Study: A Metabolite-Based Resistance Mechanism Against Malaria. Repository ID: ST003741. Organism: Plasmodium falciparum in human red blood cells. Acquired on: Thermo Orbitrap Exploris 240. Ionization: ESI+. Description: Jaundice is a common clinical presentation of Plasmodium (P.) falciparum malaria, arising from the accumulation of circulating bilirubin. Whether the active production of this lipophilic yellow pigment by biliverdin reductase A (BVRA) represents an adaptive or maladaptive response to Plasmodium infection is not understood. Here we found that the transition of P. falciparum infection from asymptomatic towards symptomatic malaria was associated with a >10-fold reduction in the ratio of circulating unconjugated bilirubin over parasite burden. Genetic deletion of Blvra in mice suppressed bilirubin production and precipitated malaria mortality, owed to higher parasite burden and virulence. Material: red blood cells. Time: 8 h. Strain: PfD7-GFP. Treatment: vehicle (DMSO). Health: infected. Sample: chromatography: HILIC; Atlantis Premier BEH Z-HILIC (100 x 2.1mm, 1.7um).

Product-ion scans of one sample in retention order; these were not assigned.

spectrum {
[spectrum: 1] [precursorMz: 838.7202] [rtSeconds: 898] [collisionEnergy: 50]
# m/z  intensity [%]
110.071  100
120.081  58
660.068  34
306.176  32
}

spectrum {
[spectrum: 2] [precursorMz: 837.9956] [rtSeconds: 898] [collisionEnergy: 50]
# m/z  intensity [%]
110.071  100
700.103  53
163.804  52
381.982  50
189.152  48
133.135  41
}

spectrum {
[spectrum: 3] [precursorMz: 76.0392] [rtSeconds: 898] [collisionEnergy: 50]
# m/z  intensity [%]
76.039  100
40.163  42
}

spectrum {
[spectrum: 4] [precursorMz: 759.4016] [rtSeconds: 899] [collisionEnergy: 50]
# m/z  intensity [%]
617.413  100
}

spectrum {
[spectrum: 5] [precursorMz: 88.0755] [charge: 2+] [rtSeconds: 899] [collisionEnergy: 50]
# m/z  intensity [%]
88.076  100
70.065  60
43.018  22
43.054  16
41.039  11
58.830  11
122.073  10
45.686  10
}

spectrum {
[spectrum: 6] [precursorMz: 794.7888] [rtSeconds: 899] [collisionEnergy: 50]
# m/z  intensity [%]
84.081  100
110.072  84
626.190  74
176.148  70
208.910  62
}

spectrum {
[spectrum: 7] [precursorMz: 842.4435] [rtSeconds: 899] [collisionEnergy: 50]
# m/z  intensity [%]
542.305  100
682.039  78
767.440  76
}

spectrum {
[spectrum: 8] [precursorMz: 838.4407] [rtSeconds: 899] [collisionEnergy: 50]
# m/z  intensity [%]
110.072  100
129.103  34
732.815  26
170.146  24
}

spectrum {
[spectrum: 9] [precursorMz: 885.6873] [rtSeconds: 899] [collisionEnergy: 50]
# m/z  intensity [%]
565.372  100
}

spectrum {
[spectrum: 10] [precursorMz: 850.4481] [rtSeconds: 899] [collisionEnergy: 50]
# m/z  intensity [%]
5541.443  100
3459.062  87
1838.970  76
965.484  65
}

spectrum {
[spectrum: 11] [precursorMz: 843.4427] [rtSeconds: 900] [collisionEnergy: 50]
# m/z  intensity [%]
654.356  100
767.439  89
738.694  77
766.421  74
}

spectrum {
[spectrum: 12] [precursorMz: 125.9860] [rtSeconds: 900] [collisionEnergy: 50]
# m/z  intensity [%]
108.044  100
84.960  88
52.461  62
63.612  54
}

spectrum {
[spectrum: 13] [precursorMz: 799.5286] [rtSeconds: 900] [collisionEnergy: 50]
# m/z  intensity [%]
654.360  100
400.560  93
688.825  85
656.339  80
}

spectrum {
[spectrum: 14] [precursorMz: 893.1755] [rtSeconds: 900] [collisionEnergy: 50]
# m/z  intensity [%]
767.447  100
654.355  70
553.310  53
}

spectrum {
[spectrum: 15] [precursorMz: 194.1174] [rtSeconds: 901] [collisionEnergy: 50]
# m/z  intensity [%]
135.044  100
194.118  52
58.065  31
107.050  24
67.021  12
}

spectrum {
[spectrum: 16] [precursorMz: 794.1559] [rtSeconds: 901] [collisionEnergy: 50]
# m/z  intensity [%]
228.421  100
110.072  90
245.513  72
104.942  67
266.724  65
}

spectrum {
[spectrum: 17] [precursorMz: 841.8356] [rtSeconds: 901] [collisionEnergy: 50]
# m/z  intensity [%]
654.361  100
767.443  98
749.439  51
538.225  48
655.361  41
656.370  38
833.450  32
726.386  31
449.250  31
750.451  29
831.460  28
462.235  28
637.337  27
553.310  27
400.163  25
547.262  25
}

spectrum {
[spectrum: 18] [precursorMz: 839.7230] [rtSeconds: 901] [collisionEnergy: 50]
# m/z  intensity [%]
110.072  100
136.075  39
776.582  32
238.292  30
267.930  28
}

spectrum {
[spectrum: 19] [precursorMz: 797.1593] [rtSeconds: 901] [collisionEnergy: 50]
# m/z  intensity [%]
654.358  100
767.444  56
467.192  42
749.436  34
553.304  32
538.226  25
484.282  25
775.447  23
772.935  23
656.365  22
637.346  22
655.358  21
400.164  20
441.192  19
621.856  19
524.252  18
634.863  17
466.280  17
554.289  16
646.363  16
606.379  14
}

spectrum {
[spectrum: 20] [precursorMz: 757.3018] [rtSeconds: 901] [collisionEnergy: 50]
# m/z  intensity [%]
755.052  100
693.386  97
654.370  88
749.432  77
428.161  76
524.252  60
542.834  57
}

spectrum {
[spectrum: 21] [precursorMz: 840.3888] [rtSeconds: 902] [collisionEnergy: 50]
# m/z  intensity [%]
837.945  100
840.387  98
654.363  64
}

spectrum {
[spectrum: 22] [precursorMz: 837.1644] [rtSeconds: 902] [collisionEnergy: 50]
# m/z  intensity [%]
110.072  100
129.104  34
120.080  29
371.148  26
170.999  23
}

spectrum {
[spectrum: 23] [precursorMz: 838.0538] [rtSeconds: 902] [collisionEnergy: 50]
# m/z  intensity [%]
110.071  100
98.692  83
120.081  81
100.833  76
}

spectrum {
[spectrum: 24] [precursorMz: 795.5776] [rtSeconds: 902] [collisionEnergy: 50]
# m/z  intensity [%]
110.071  100
84.081  53
86.096  43
120.081  36
}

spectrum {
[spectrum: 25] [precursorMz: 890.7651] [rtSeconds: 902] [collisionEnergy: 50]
# m/z  intensity [%]
767.443  100
654.359  95
553.307  54
768.449  44
866.514  38
467.191  36
772.426  32
655.363  30
524.249  26
820.474  26
656.366  25
637.333  24
867.513  24
751.422  24
400.163  22
880.494  22
693.386  21
814.417  20
441.196  20
466.282  19
749.446  19
554.296  17
538.223  17
546.258  17
445.208  17
593.336  17
684.382  17
775.417  17
750.435  17
807.434  17
}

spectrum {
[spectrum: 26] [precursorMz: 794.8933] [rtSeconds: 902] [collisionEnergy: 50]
# m/z  intensity [%]
228.434  100
110.071  83
86.097  77
100.193  74
114.463  72
228.408  71
316.318  64
}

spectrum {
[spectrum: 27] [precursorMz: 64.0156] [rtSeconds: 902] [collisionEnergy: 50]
# m/z  intensity [%]
55.051  100
48.384  96
41.092  95
49.657  95
46.206  95
60.308  92
57.910  92
40.797  88
48.286  86
52.918  85
45.460  83
46.256  83
49.573  83
59.432  83
52.090  82
44.570  82
59.511  81
50.443  81
53.016  74
47.027  74
}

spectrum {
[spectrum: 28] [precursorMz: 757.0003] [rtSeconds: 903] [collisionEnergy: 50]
# m/z  intensity [%]
654.357  100
754.401  96
}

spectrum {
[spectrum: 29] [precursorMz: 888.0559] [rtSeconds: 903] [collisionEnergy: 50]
# m/z  intensity [%]
110.072  100
228.429  45
418.923  40
188.198  32
}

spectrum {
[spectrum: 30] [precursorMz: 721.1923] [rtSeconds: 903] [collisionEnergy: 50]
# m/z  intensity [%]
445.266  100
}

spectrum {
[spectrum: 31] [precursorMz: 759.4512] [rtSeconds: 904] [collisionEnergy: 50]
# m/z  intensity [%]
757.701  100
420.333  56
}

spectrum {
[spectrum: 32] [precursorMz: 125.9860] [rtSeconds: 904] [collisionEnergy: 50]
# m/z  intensity [%]
108.045  100
}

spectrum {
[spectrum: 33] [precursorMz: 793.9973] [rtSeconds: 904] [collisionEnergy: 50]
# m/z  intensity [%]
110.072  100
84.081  62
762.917  59
618.033  56
373.973  54
643.176  54
177.089  53
121.074  50
}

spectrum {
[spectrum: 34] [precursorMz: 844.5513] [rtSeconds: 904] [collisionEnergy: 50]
# m/z  intensity [%]
414.600  100
}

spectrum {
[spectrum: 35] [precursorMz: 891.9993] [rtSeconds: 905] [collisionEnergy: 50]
# m/z  intensity [%]
767.439  100
813.158  85
400.156  80
}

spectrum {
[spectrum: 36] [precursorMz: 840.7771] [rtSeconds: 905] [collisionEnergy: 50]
# m/z  intensity [%]
767.438  100
654.354  87
553.312  44
467.187  31
813.422  30
820.475  29
577.318  28
821.488  27
768.452  26
749.440  26
708.373  24
772.419  23
655.362  22
484.284  20
538.222  20
431.254  20
724.384  19
693.383  19
466.282  19
400.164  19
657.364  17
550.325  17
636.842  16
}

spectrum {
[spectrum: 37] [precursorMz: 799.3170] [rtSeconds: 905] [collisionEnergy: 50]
# m/z  intensity [%]
654.357  100
768.436  97
767.456  93
}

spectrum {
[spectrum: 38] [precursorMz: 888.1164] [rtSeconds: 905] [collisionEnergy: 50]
# m/z  intensity [%]
110.071  100
129.102  57
120.081  34
640.328  31
110.057  29
188.879  28
}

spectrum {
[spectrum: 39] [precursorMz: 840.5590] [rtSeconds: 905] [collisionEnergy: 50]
# m/z  intensity [%]
767.452  100
654.359  95
553.302  64
655.350  62
}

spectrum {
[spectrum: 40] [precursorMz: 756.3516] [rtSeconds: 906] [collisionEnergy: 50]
# m/z  intensity [%]
110.071  100
84.081  51
120.081  41
475.037  31
}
